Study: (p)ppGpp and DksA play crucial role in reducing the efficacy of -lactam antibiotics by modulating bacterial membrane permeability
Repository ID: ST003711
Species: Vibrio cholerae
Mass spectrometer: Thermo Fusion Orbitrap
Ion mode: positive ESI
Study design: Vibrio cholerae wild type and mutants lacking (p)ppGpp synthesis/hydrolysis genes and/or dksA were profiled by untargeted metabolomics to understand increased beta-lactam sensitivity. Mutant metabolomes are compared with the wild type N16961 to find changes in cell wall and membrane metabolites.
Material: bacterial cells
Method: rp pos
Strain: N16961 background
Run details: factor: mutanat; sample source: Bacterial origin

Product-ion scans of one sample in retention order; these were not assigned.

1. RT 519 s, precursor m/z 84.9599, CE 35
MZ	height
64.0964	90
67.4101	100
73.8970	85
75.6834	89
78.6850	90

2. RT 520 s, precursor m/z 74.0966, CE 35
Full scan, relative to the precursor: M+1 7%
MZ	height
51.5224	10
52.4450	11
54.0457	12
59.1163	10
66.5034	11
67.1208	11
74.0969	100

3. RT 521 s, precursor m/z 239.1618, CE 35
MZ	height
50.0751	21
76.9890	23
239.1624	100

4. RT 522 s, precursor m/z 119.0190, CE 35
MZ	height
56.0605	78
91.0548	84
92.7698	100

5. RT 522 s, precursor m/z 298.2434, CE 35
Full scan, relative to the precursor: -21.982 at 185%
MZ	height
62.9596	5
88.0761	12
88.8985	6
122.9128	6
192.0563	6
213.1106	24
222.1840	5
294.3598	6
298.2444	100

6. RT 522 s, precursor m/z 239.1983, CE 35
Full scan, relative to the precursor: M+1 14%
MZ	height
57.0702	9
64.0471	8
91.0545	11
95.0859	10
117.0832	11
127.9829	9
206.1312	9
219.1460	8
239.1992	100

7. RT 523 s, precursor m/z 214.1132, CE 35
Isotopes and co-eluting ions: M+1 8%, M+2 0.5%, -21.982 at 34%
MZ	height
53.9982	3
59.0636	3
70.0910	4
95.0493	3
132.9383	4
158.0282	3
214.1139	100

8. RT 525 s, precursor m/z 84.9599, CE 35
MZ	height
56.1430	81
57.9706	85
67.2318	86
80.7721	100

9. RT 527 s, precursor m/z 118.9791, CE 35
MZ	height
63.7564	90
71.8811	90
72.0809	100
74.1806	96
76.1436	81
84.7611	90
91.1145	82
94.2237	82
99.4462	78
103.7248	92

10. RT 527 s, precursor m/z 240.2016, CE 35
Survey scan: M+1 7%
MZ	height
90.9275	61
129.8452	50
136.9992	49
240.2021	100

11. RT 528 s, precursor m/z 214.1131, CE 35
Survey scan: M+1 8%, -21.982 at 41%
MZ	height
95.0495	27
99.8936	20
151.8276	24
214.1140	100

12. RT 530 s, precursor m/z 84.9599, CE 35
MZ	height
53.6171	73
59.2350	66
61.7101	95
63.6879	100
64.2192	81
65.5577	62
73.9030	83
76.6616	65

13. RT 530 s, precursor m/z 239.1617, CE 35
MZ	height
57.0700	19
80.9483	24
95.0858	30
121.1014	21
123.0445	51
123.0809	35
151.0760	24
161.1216	18
175.0999	17
225.1523	22
239.1628	100

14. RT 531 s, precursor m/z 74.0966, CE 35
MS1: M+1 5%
MZ	height
50.6531	10
60.0635	10
60.3751	10
64.4782	10
74.0968	100

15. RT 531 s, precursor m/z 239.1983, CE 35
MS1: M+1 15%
MZ	height
54.0364	7
58.0004	6
63.8877	8
67.0545	8
95.0856	6
123.0447	14
123.0809	7
124.0712	7
147.1184	7
239.1989	100

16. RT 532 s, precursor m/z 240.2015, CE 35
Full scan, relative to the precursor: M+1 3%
MZ	height
55.4323	46
56.5417	49
56.7762	58
62.7493	55
65.8147	57
70.8347	48
80.2699	50
91.1618	51
96.4130	54
109.4002	66
125.6218	53
173.8153	56
240.2023	100

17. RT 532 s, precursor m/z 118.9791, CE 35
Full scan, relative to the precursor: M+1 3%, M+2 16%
MZ	height
50.8224	63
52.2482	73
58.7518	64
69.0702	59
69.3291	58
85.4691	69
91.0545	100
92.3391	64
99.9888	75

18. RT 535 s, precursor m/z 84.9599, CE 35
MZ	height
66.7439	94
67.8076	94
70.4896	91
71.0477	93
72.0554	85
74.4369	94
78.6161	100
80.4834	92

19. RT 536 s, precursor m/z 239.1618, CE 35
MZ	height
120.9028	17
123.0444	21
144.9905	17
239.1624	100

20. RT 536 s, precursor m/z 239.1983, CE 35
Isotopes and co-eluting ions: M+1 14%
MZ	height
61.0082	8
89.0601	9
102.0194	8
111.0494	7
234.0425	8
239.1989	100

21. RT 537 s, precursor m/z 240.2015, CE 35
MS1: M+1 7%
MZ	height
56.2099	30
56.8491	27
59.5641	26
65.6127	25
79.1157	27
90.8054	26
122.3493	28
129.0323	29
131.5964	25
173.5359	100
186.4408	29
240.2028	59

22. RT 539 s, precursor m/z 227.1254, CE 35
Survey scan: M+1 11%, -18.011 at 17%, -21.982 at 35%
MZ	height
63.0155	25
67.0546	23
69.0700	44
71.0495	25
79.0546	30
83.0857	33
84.9600	76
93.0701	27
99.8685	23
121.1224	23
173.2224	21
194.7724	24
227.1260	100

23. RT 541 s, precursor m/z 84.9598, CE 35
MZ	height
50.8889	83
52.4815	80
55.9777	69
57.3657	80
58.1601	100
58.4691	71
61.7988	78
62.4001	96
63.5137	92
70.4749	70
70.6964	80

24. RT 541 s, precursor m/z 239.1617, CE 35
MZ	height
105.0339	34
163.0759	19
200.8975	16
239.1628	100

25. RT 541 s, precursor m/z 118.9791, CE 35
MZ	height
50.9229	87
59.2039	87
59.9637	84
62.7533	100
64.5841	92
76.5417	83
77.0020	86

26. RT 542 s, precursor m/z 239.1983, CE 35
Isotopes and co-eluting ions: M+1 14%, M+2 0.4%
MZ	height
81.0703	8
89.8723	7
95.0858	8
105.0338	22
123.0447	8
163.0757	8
239.1991	100

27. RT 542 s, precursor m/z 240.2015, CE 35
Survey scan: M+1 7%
MZ	height
60.0095	52
100.0580	60
126.9514	69
147.0436	51
195.9006	53
200.2447	60
240.2029	100

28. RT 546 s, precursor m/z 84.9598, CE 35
MZ	height
50.4492	80
51.4661	74
54.5362	82
56.9650	100
57.0500	67

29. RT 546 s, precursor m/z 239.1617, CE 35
MZ	height
81.0701	20
109.0653	16
121.1016	18
137.8501	17
239.1627	100

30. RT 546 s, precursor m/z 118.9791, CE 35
MZ	height
58.5960	66
69.0702	100
87.4446	54
115.5748	50
